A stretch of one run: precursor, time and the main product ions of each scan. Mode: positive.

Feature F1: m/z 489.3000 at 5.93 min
<mass_to_charge>377.179 376.178 320.114 321.118 375.165 433.244 263.035 319.109 271.049 465.152 223.867 445.548 431.229</mass_to_charge>
<I>10000 5503 2186 1635 1127 907 620 384 338 334 325 319 316</I>

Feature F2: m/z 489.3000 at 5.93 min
<mass_to_charge>433.192 432.250 377.134 376.188 433.870 431.345</mass_to_charge>
<I>10000 3364 1054 624 343 327</I>

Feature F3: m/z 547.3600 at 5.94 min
<mass_to_charge>487.274 488.273 529.326 530.375 538.342</mass_to_charge>
<I>10000 3295 1694 944 617</I>

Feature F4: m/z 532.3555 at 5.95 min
<mass_to_charge>375.173 431.236 487.299 319.111</mass_to_charge>
<I>10000 8677 2886 403</I>

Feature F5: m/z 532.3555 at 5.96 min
<mass_to_charge>487.211 431.191 515.310</mass_to_charge>
<I>10000 2218 405</I>

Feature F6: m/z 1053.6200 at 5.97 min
<mass_to_charge>995.605 509.286 567.290 994.686 997.546 993.647 531.484</mass_to_charge>
<I>10000 8901 7778 1348 471 337 321</I>

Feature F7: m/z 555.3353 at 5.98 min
<mass_to_charge>537.365 495.194 519.279 425.188 365.188 525.114 542.622 454.904 487.370 538.477 509.187 249.066 309.287 530.900 451.108 330.279 499.017 547.335 481.426 367.156 223.122 467.214 511.123 253.197 327.158 265.066 497.282 287.831 423.182 268.905 341.277 536.189 463.173 225.031 491.434 518.308</mass_to_charge>
<I>10000 4949 4522 4311 3724 2795 2590 2124 2047 1904 1856 1826 1818 1808 1787 1771 1716 1546 1497 1484 1480 1359 1295 1285 1199 1142 1095 1072 1042 1040 1013 960 945 926 852 851</I>

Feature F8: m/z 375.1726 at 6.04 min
<mass_to_charge>319.110 375.174 263.048</mass_to_charge>
<I>10000 5703 4756</I>

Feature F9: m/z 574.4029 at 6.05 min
<mass_to_charge>481.323 557.343 481.996 539.084 487.400 503.321 356.260 501.119 497.141 488.261 533.624 556.395 467.218 565.882 485.365 241.173 164.142 343.170 472.376 335.391 427.252 516.219 133.124 211.185 388.093 311.282 137.060 225.124 555.337 320.288 365.112 529.361 469.533 414.197 345.768 273.195</mass_to_charge>
<I>10000 3738 3461 3326 3179 2557 2337 2045 2019 1975 1715 1582 1370 1361 1338 1318 1025 1025 1019 1015 948 819 782 714 678 653 643 573 549 494 481 463 448 413 386 366</I>

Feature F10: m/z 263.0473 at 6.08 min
<mass_to_charge>245.162 123.053 205.130 175.163 177.224 203.134 217.191 219.155 161.175</mass_to_charge>
<I>10000 694 603 521 505 467 387 364 322</I>

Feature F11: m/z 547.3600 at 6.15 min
<mass_to_charge>530.342 529.261 487.128 538.485 489.264 503.347 488.394 462.250 417.281 491.188 515.313 512.314 473.209 504.320 471.229 459.180 511.342 485.370 443.073 475.122 505.158</mass_to_charge>
<I>10000 5157 3101 1436 1339 844 801 736 712 571 536 504 453 434 419 412 367 329 322 310 305</I>

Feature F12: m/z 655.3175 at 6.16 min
<mass_to_charge>543.192 599.255 369.184 655.318 313.121 487.130 181.027 283.110</mass_to_charge>
<I>10000 9307 4282 2783 2776 1294 1057 931</I>

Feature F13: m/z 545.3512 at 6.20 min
<mass_to_charge>489.247 527.447 485.185 487.484 501.221 536.874 526.796 509.405 415.284 486.698 357.252 282.919 528.354 345.300 510.240 430.149 471.210 492.109 387.290 340.809 399.104 371.175 372.043 463.324 478.388 353.261 412.219 513.461 469.281 460.249 407.266 299.250 457.373 339.217 384.996 295.196</mass_to_charge>
<I>10000 5232 3793 3052 2481 1798 1756 1682 1591 1500 1485 1330 1316 1102 1031 1019 974 938 937 929 841 777 775 773 768 762 756 744 739 719 693 678 651 612 577 572</I>

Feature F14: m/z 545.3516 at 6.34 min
<mass_to_charge>527.316 184.074 487.272 485.262 185.151 528.320 526.385 486.376 509.245 501.291 513.293 535.182 415.172 502.295 503.283 399.228 489.182 405.370 355.211 457.322 271.181 445.241 499.265 540.542 427.389</mass_to_charge>
<I>10000 8149 1979 1946 1342 1331 1276 814 795 635 515 506 480 460 444 434 370 368 357 353 328 323 323 312 309</I>

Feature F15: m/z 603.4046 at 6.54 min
<mass_to_charge>133.086 177.113 603.409 102.067 124.080 134.090 384.154 357.148 131.071 221.139 287.164 355.939 538.325 221.103</mass_to_charge>
<I>10000 3554 2179 2087 1465 1108 931 781 597 506 408 358 346 342</I>

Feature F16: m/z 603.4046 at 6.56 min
<mass_to_charge>545.356 503.134 532.227 503.817 544.679 585.419 586.406 594.497</mass_to_charge>
<I>10000 2469 2307 589 548 478 388 357</I>

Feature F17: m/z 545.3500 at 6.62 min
<mass_to_charge>184.074 185.078 545.349 345.139 442.317 104.107 363.150 460.325 486.308 371.990 519.617 338.857 223.109 413.271</mass_to_charge>
<I>10000 2244 1600 1500 1392 1173 739 557 500 430 384 336 335 329</I>

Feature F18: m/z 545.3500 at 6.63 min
<mass_to_charge>527.378 485.156 473.703 486.301 184.042 526.278 487.278 528.344 468.117 385.199 501.183 474.403 471.258 503.002 415.456 355.274 345.148 457.204 357.157 469.348 185.124 489.236 450.997 371.212 510.282 513.253 536.281 429.291 255.267 211.121 227.176 509.163 504.002 369.292 168.112 427.275</mass_to_charge>
<I>10000 9511 8526 4297 3686 2892 2492 2095 1261 1104 1092 1072 940 936 934 842 796 795 748 707 701 642 640 626 569 561 556 530 520 483 465 461 453 445 445 442</I>

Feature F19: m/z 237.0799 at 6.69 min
<mass_to_charge>219.145 179.223 194.141 191.195 177.210 195.123 104.122 201.148 123.094 181.175 109.131 209.165 220.239 105.049 159.145 135.129 205.194 173.151 137.089 113.094 175.070 153.057 171.153</mass_to_charge>
<I>10000 2547 1320 1299 1245 1209 1064 874 808 807 757 621 585 562 492 488 417 371 346 343 338 327 307</I>

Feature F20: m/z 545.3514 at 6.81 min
<mass_to_charge>486.338 527.358 485.296 487.348 528.325 513.272 473.501 345.212 415.254 526.365 469.256 509.302 503.157 457.361 510.263 385.379 371.222 474.165 357.171 383.289 441.387 433.126 468.266 341.076 369.266 259.082 429.268 394.995 460.178 499.489 239.014 515.330 405.285 461.329 399.318 501.254</mass_to_charge>
<I>10000 7812 6820 3134 2975 1901 1663 1529 1525 1229 1068 948 887 838 804 803 767 764 691 659 638 637 587 580 566 563 560 542 524 502 500 497 465 461 461 459</I>

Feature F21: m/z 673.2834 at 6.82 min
<mass_to_charge>561.159 617.221 505.096 387.150 331.087 673.284 198.993</mass_to_charge>
<I>10000 6831 2266 2012 1669 1381 598</I>

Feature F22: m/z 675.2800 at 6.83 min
<mass_to_charge>563.157 619.219 507.093 389.147 562.162 333.084 675.284 618.225 200.990 561.160 506.100 388.154</mass_to_charge>
<I>10000 6958 2201 1766 1504 1488 1364 980 548 412 367 307</I>

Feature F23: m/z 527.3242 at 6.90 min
<mass_to_charge>510.238 191.137 398.087 454.087 509.162</mass_to_charge>
<I>10000 6392 5391 5112 1284</I>

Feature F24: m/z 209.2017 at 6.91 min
<mass_to_charge>191.121 149.027 182.221 167.084 152.161 151.101 153.202 135.112 100.136 163.203 121.122 123.073</mass_to_charge>
<I>10000 3359 3118 2783 955 648 620 603 511 440 354 313</I>

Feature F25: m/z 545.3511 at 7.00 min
<mass_to_charge>527.359 485.177 528.281 487.210 509.199 489.279 457.293 526.700 317.119 355.039 515.371 517.568 500.689 325.222 513.365 459.774 469.385 431.244 433.307 327.240 345.071 499.258 471.192 427.227 413.324 502.361 501.516 443.268 486.046 467.433 503.251 453.229 313.272 473.273 383.252 381.236</mass_to_charge>
<I>10000 7319 3742 3604 2338 2037 1714 1449 1242 1113 1094 888 882 877 867 833 830 723 701 677 659 649 634 633 621 608 589 581 572 562 550 543 540 539 537 529</I>

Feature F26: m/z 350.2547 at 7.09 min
<mass_to_charge>171.121 218.124 144.125 332.255 143.094 333.252 115.136</mass_to_charge>
<I>10000 9546 677 672 573 376 338</I>

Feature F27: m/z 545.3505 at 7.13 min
<mass_to_charge>489.217 261.045 279.055 545.349 235.064 345.138 267.164 209.079 300.002 503.091 143.134 357.133 364.672 92.880</mass_to_charge>
<I>10000 6499 5767 2805 1796 1416 1357 817 676 632 607 551 510 506</I>

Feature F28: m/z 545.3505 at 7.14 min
<mass_to_charge>489.282 527.493 485.280 487.280 528.299 457.409 526.783 415.178 536.521 501.422 513.323 469.127 283.170 509.289 399.255 455.361 345.248 471.235 510.322 441.331 339.109 486.231 267.125 490.261 430.954 429.238 261.029 413.340 401.094 437.657 383.373 317.114 299.152 353.065 499.473 357.116</mass_to_charge>
<I>10000 5844 3380 3348 2417 1855 1470 1257 1247 1138 1124 937 913 910 845 835 834 772 736 677 672 665 655 647 632 619 612 566 552 538 518 518 505 504 492 486</I>

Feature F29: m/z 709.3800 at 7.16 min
<mass_to_charge>666.388 691.453 649.402 692.435 481.254 651.500 650.567 409.276 665.687 673.385 653.298 621.174 635.487 579.268 679.757 619.608 633.460 595.368 677.663 690.815 675.522 605.312 387.261 581.264 459.517 577.414 615.115 648.347 451.244 563.397 411.256 623.506 433.026 385.272 479.355 499.245</mass_to_charge>
<I>10000 6707 5777 4263 3636 2696 2537 2288 2093 1920 1659 1364 1189 1187 856 850 846 790 771 745 702 702 688 639 622 598 582 576 568 552 547 524 508 502 493 489</I>

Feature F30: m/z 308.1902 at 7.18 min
<mass_to_charge>129.073 171.120 267.164 176.111 285.174 143.089 115.094 102.073 168.175 121.028 218.158 290.176 133.105</mass_to_charge>
<I>10000 7114 3738 1798 1512 1072 1038 784 637 460 441 331 323</I>

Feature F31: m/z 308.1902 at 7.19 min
<mass_to_charge>267.194 285.178 176.097 218.163 171.140 290.282 129.118</mass_to_charge>
<I>10000 1571 1410 1047 828 612 590</I>

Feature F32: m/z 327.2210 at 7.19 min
<mass_to_charge>267.164 285.174 268.167 286.178</mass_to_charge>
<I>10000 4521 1641 668</I>

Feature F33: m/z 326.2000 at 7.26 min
<mass_to_charge>267.162 285.058 115.131 268.155 308.232</mass_to_charge>
<I>10000 1680 627 405 373</I>

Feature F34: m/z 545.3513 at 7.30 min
<mass_to_charge>489.217 146.982 486.268 485.265 339.291 340.294 357.122 433.154</mass_to_charge>
<I>10000 1631 831 765 502 402 387 375</I>

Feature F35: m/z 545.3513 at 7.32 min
<mass_to_charge>489.213 485.186 486.272 527.367 487.265</mass_to_charge>
<I>10000 3628 2944 984 503</I>

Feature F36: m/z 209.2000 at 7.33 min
<mass_to_charge>191.103 182.183 149.052 167.058 139.135 152.183 153.200 181.164 113.135 135.036 125.159 111.139 121.155 166.138 109.080 83.095 137.118</mass_to_charge>
<I>10000 4993 4585 4011 2864 2052 944 912 693 642 506 490 483 441 392 334 323</I>

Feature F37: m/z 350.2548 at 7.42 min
<mass_to_charge>171.120 143.089 115.094 350.255 218.158 133.105 135.084 117.073</mass_to_charge>
<I>10000 1521 1373 889 733 708 395 308</I>

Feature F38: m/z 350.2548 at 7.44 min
<mass_to_charge>171.153 218.144 350.253 143.057 144.130 332.236 333.192</mass_to_charge>
<I>10000 9199 2346 662 570 503 454</I>

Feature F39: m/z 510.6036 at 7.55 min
<mass_to_charge>192.096 210.129 163.117 191.090 193.102 164.123 162.111 133.084 134.091</mass_to_charge>
<I>10000 7192 4795 4053 3567 3115 918 494 435</I>

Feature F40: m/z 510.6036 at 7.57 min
<mass_to_charge>210.084 492.568 491.599 192.056 191.076 193.044 163.094 211.070 493.413 209.140 162.155 164.097 454.110</mass_to_charge>
<I>10000 6206 3796 3755 1643 1392 1346 832 810 401 327 312 303</I>

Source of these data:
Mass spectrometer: LTQ Velos ETD
Run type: pooled QC
Method: LC-MS/MS lipidomics, positive mode
Study: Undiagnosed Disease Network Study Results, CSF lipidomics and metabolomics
